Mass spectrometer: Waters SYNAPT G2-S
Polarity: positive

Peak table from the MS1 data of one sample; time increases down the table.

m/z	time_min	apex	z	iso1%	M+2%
635.4034	10.76	3.9e3	-	-	-
701.4377	10.76	3.9e3	-	-	-
716.7799	10.76	3.7e3	-	-	-
720.4563	10.84	7.0e3	-	-	-
728.4747	10.84	5.9e3	-	-	-
714.4616	10.84	4.9e3	-	-	-
703.6401	10.84	4.3e3	-	-	-
726.4485	10.84	4.2e3	-	-	-
824.5331	10.84	4.2e3	-	-	-
766.2926	10.84	4.0e3	-	-	-
691.4436	10.90	5.7e3	-	-	-
722.4713	10.90	5.5e3	-	-	-
727.4708	10.90	5.3e3	-	-	-
748.4682	10.90	5.3e3	-	-	-
800.5123	10.90	4.6e3	-	-	-
739.4792	10.90	4.0e3	-	-	-
785.5110	10.90	4.0e3	-	-	-
676.2695	10.90	3.9e3	-	-	-
692.0998	10.90	3.7e3	3	96	-
740.0736	10.90	3.7e3	-	-	-
804.5116	10.90	3.6e3	-	-	-
709.4517	10.98	5.1e3	-	-	-
749.4707	10.98	4.3e3	-	-	-
797.5271	10.98	4.0e3	-	-	-
685.4353	11.04	5.5e3	-	-	-
731.4699	11.04	5.5e3	-	-	-
740.4748	11.04	5.3e3	-	-	-
771.4960	11.04	4.6e3	-	-	-
684.4373	11.13	6.8e3	-	-	-
711.4531	11.13	5.7e3	-	-	-
694.4419	11.13	5.1e3	-	-	-
669.4303	11.13	5.1e3	-	-	-
788.5092	11.13	5.0e3	1	54	-
724.4646	11.13	4.7e3	1	62	-
741.4827	11.13	4.5e3	-	-	-
704.2695	11.13	4.4e3	-	-	-
798.5126	11.13	4.3e3	-	-	-
750.4655	11.13	3.9e3	-	-	-
760.2972	11.13	3.7e3	-	-	-
710.4604	11.25	4.3e3	-	-	-
769.4873	11.25	4.0e3	-	-	-
704.4466	11.33	5.0e3	-	-	-
686.4367	11.33	4.5e3	2	55	-
707.4508	11.61	4.7e3	1	62	-
829.5266	11.67	1.3e4	1	28	-
124.0871	13.24	1.5e4	-	-	-
103.9556	13.30	2.6e4	-	-	-
144.9823	13.30	1.4e4	-	-	-
105.9540	13.30	1.1e4	-	-	-
146.9804	13.30	6.5e3	-	-	-
359.2396	13.30	4.8e3	-	-	-
158.9639	13.45	1.2e4	-	-	-
710.4439	13.45	6.7e3	-	-	-
713.3484	13.45	5.5e3	-	-	-
113.9637	13.65	4.5e4	1	6	-
241.8838	13.73	8.4e3	-	-	-
213.8889	13.73	6.4e3	-	-	-
184.8849	13.73	5.2e3	-	-	-
131.9299	13.79	9.6e3	-	-	-
133.9279	13.79	5.2e3	-	-	-
